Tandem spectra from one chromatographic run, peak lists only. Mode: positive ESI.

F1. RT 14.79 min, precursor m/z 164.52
109.10:10 121.01:11 131.70:21 132.97:19 133.76:5 145.66:4 146.80:20 149.59:100 150.59:33 164.75:7

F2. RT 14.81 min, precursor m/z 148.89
102.70:7 104.68:4 116.65:100 120.76:10 129.73:28 134.56:46 148.76:30

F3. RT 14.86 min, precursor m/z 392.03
149.00:100 150.01:3 166.75:58 167.72:3 180.76:6 260.46:21 278.76:93 279.75:13

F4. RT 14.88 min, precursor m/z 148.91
102.78:3 115.68:4 116.64:100 120.56:10 129.96:5 130.82:7 133.77:10 134.51:20 148.74:6

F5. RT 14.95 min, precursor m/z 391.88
148.99:100 150.05:4 166.69:51 260.34:14 277.29:4 277.95:4 278.74:73 279.74:4 391.51:5

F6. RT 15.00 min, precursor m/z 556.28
179.10:9 198.65:66 207.11:22 221.19:100 234.52:10 243.52:25 295.31:22 331.28:4 419.63:10 424.76:9 448.25:7 459.70:37 494.69:12 500.22:21 502.13:10 502.83:3 513.27:22 524.63:16 537.88:23 546.58:81 547.29:10 551.47:13

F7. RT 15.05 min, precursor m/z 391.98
112.58:3 148.97:100 150.02:4 166.75:44 260.31:18 261.66:4 277.85:7 278.71:86 279.71:9

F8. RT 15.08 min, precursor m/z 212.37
78.54:19 117.33:11 149.86:83 153.93:8 159.06:24 166.65:5 167.30:29 174.40:20 176.64:100 177.24:17 184.80:13 193.92:33 194.93:64 197.49:49

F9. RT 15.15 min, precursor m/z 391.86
149.01:100 150.15:7 162.97:3 166.77:47 260.36:20 278.75:53 279.78:4

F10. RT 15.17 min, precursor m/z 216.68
69.95:11 94.79:6 110.57:15 112.78:5 126.58:16 143.02:16 155.06:17 173.19:4 179.62:16 180.90:17 183.56:7 184.63:4 198.76:100 199.76:13 202.77:13

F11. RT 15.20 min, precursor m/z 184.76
57.51:9 70.81:6 140.98:9 148.65:6 151.75:4 155.57:16 166.73:100 169.79:16 170.45:8

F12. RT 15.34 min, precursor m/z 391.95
148.99:100 149.98:6 166.74:32 259.92:8 260.60:13 278.68:62 279.73:6

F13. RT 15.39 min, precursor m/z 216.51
94.89:6 118.74:6 128.86:17 135.09:13 138.36:5 143.82:11 187.79:3 197.85:54 198.83:100

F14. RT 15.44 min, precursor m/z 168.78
84.78:7 88.39:4 107.15:13 108.69:7 126.66:4 131.86:19 133.16:11 135.76:4 136.75:21 140.47:6 150.79:100 154.48:61 168.72:10

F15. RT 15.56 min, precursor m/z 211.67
69.65:7 70.82:10 96.78:5 109.23:6 122.89:11 126.82:5 134.90:6 140.95:10 148.97:100 149.78:25 150.49:16 156.64:8 164.98:3 175.73:5 182.96:12 183.86:3 192.89:32 193.90:4 196.53:6 197.40:6 201.82:9

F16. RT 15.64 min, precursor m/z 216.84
110.44:14 128.69:10 136.51:15 147.03:13 156.56:5 172.91:22 173.84:4 179.81:4 180.67:14 183.72:35 184.80:6 187.89:13 198.66:100 199.88:20 202.88:12 214.56:8 216.98:33

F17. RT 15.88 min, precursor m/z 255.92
124.64:6 127.11:5 134.88:5 148.70:6 163.05:7 165.02:3 182.67:13 186.14:6 206.10:9 208.99:7 218.90:14 219.76:7 223.85:8 237.03:10 238.65:100 245.69:6

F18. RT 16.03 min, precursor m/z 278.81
83.94:6 149.03:30 149.82:13 166.75:4 204.48:100 216.75:11 222.73:8 249.62:4 260.53:11 261.68:33 263.25:24 263.86:8 264.72:17

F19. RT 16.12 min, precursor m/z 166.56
104.82:9 107.12:16 120.25:18 121.04:8 134.69:75 145.11:4 148.73:26 152.58:100 166.53:24

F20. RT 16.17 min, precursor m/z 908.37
281.01:20 285.58:18 286.70:22 298.59:16 342.76:49 354.94:17 355.72:34 358.41:46 360.71:7 370.61:22 387.84:13 428.83:80 429.73:34 465.00:57 621.85:4 680.15:19 713.99:27 763.61:100 858.24:98 861.05:21 870.77:24 886.43:100

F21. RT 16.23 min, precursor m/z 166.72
94.75:5 104.72:5 119.95:6 134.62:33 148.73:17 152.56:100 166.85:6

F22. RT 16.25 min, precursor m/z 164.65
76.67:13 90.71:7 104.78:29 106.37:4 106.97:4 108.86:10 117.56:8 120.62:6 131.72:12 132.74:100 133.65:16 146.83:9 149.67:46 150.53:19 164.69:9

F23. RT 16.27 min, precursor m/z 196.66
108.82:15 112.39:4 144.73:5 150.95:14 163.07:19 163.67:100 168.74:13 177.52:6 178.88:61 179.95:6 181.35:33 182.76:13 197.02:21

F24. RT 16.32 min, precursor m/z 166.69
74.38:4 92.89:5 95.07:7 103.61:4 104.89:4 119.87:21 120.97:11 133.79:6 134.64:100 136.81:4 138.59:6 148.85:17 152.49:84 166.45:44

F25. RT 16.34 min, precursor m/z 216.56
94.91:31 113.32:6 140.84:26 146.85:16 156.74:13 159.83:13 170.96:14 172.82:27 174.41:10 180.58:30 183.68:13 187.39:6 197.86:90 198.82:100 199.54:12

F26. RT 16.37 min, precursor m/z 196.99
122.96:10 136.91:21 138.83:5 149.60:5 163.61:5 164.62:35 166.72:9 169.50:12 177.50:6 178.64:100 179.97:5 182.60:10 197.09:36

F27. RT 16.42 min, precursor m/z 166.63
74.00:4 90.99:3 119.91:7 120.93:25 130.92:4 133.43:11 134.70:68 135.82:5 148.81:15 150.96:4 151.70:6 152.58:100 166.56:30

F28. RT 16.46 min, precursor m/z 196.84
104.99:17 110.66:6 131.47:11 149.06:5 152.94:13 160.75:19 163.78:59 164.69:16 177.81:53 178.86:100 181.58:68 182.56:4 196.95:32

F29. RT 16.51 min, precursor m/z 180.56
104.78:13 106.84:8 117.62:7 119.88:13 122.96:6 148.63:26 162.75:100 170.95:4

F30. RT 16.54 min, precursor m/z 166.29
74.67:7 109.04:12 119.87:16 122.51:4 130.41:18 133.78:3 134.72:56 145.50:5 148.64:39 151.37:51 152.66:100 166.67:10

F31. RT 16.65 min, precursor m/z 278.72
148.98:42 151.02:5 157.03:5 200.94:6 203.83:8 204.69:100 217.21:14 232.10:4 241.52:19 242.95:6 250.39:11 252.22:5 259.17:12 260.52:15 261.72:6 263.61:6 264.49:16

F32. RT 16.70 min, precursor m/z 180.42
105.06:11 110.64:21 122.90:14 137.18:27 148.75:48 152.90:5 161.33:5 162.78:100 163.46:10

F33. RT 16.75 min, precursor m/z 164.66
57.93:11 111.33:21 119.85:21 132.39:83 133.46:54 146.44:52 149.63:39 150.56:100

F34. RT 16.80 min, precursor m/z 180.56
73.87:9 94.73:8 104.84:22 106.00:11 118.66:7 122.96:30 133.70:8 148.38:4 152.88:5 162.72:100 166.79:7 180.21:20

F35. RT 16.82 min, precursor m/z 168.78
81.02:11 92.79:4 106.94:14 108.76:9 111.28:11 122.62:3 123.23:7 131.46:17 132.45:20 133.14:3 136.54:29 140.58:5 149.50:5 150.73:100 151.71:22 154.54:73

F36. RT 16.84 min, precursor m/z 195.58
88.74:14 106.55:13 132.86:6 135.08:7 138.88:14 158.73:5 162.49:29 166.71:4 176.82:100 177.75:5 180.50:21 181.63:13 195.89:7

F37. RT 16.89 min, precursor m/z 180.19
120.90:50 136.98:6 137.94:9 144.86:25 151.53:10 161.93:18 162.66:100 169.82:13

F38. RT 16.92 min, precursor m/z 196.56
122.82:3 138.78:4 148.40:8 163.08:4 163.69:100 164.93:7 167.76:17 177.99:22 178.78:39 181.42:71 196.50:10

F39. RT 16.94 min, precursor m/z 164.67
105.20:22 107.56:21 118.62:7 119.69:11 120.73:14 121.91:11 131.03:10 132.66:100 133.46:27 136.98:11 149.68:41 150.65:33

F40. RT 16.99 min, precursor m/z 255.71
85.95:8 108.96:6 168.54:4 200.35:8 201.81:22 209.35:5 213.06:13 220.57:7 222.62:4 236.98:30 238.75:100 240.85:26

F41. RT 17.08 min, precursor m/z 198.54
95.05:8 96.98:28 110.10:27 118.83:25 129.04:5 149.93:7 156.89:39 162.47:18 165.48:13 178.26:5 179.57:12 180.80:100 184.52:20

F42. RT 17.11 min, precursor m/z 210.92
93.26:13 108.88:7 148.99:100 164.76:7 174.54:4 178.64:5 182.68:6 191.62:4 192.67:19 193.93:14 210.97:13

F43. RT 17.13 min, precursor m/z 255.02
80.99:7 148.94:16 150.77:20 156.79:16 162.45:10 168.86:7 184.73:11 204.79:17 208.94:8 218.64:100 222.87:15 226.71:8 235.65:11 236.99:28 237.74:18 238.73:30 240.51:26 244.54:7

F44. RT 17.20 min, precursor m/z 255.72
162.61:7 218.59:6 222.82:11 236.84:22 237.98:7 238.80:100 240.65:4 245.21:8

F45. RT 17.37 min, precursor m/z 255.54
96.97:8 138.93:17 170.15:12 190.87:10 201.89:37 208.67:33 218.82:5 222.79:10 227.75:7 229.88:16 236.84:14 238.84:100 244.82:15

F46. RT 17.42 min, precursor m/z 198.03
84.81:24 112.99:16 151.21:100 160.83:7 165.45:98 168.68:77 178.85:69 179.69:16 180.51:19 183.32:21 185.97:29 197.91:45

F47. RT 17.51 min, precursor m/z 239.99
116.66:12 123.16:6 162.27:18 162.91:100 163.88:51 176.64:9 182.76:6 195.10:6 196.94:4 203.44:6 221.82:5 224.55:16 226.96:4 228.14:7 240.17:5

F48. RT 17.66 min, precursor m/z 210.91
93.67:9 106.94:8 122.82:5 135.11:5 148.81:100 149.44:12 164.78:16 166.82:5 170.06:7 175.89:3 180.88:4 192.71:12 193.91:25 194.85:4 196.53:22

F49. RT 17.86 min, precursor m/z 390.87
112.30:4 148.94:100 162.75:5 166.67:48 258.77:4 259.60:3 260.56:8 272.62:3 278.74:86 324.49:3 360.97:5 372.73:4 376.69:3

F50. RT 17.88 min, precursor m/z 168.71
94.93:6 108.05:5 108.92:3 123.02:8 131.49:5 132.62:10 136.70:27 146.30:3 148.63:7 150.08:11 150.90:100 154.64:25 168.72:6

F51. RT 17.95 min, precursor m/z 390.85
112.75:4 148.96:100 163.26:7 166.71:52 259.16:4 260.52:13 278.69:61

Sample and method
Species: Pseudomonas aeruginosa
Mass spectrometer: LCQ Advantage
Study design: Pseudomonas aeruginosa PA14 was grown with or without the bile acid taurolithocholic acid (TLCA) to see how it alters specialized metabolism. Extracts were separated into fractions A-G and analysed by tandem MS, with media-only and media plus TLCA controls.
Preparation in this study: Culture extracts fractionated into seven fractions (A-G), each run in triplicate; LC-MS/MS on an LCQ Advantage ion trap.
This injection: treatment: untreated; strain: PA14
Dataset: Biofilm inhibitor taurolithocholic acid alters colony morphology, specialized metabolism, and virulence of Pseudomonas aeruginosa
Accession: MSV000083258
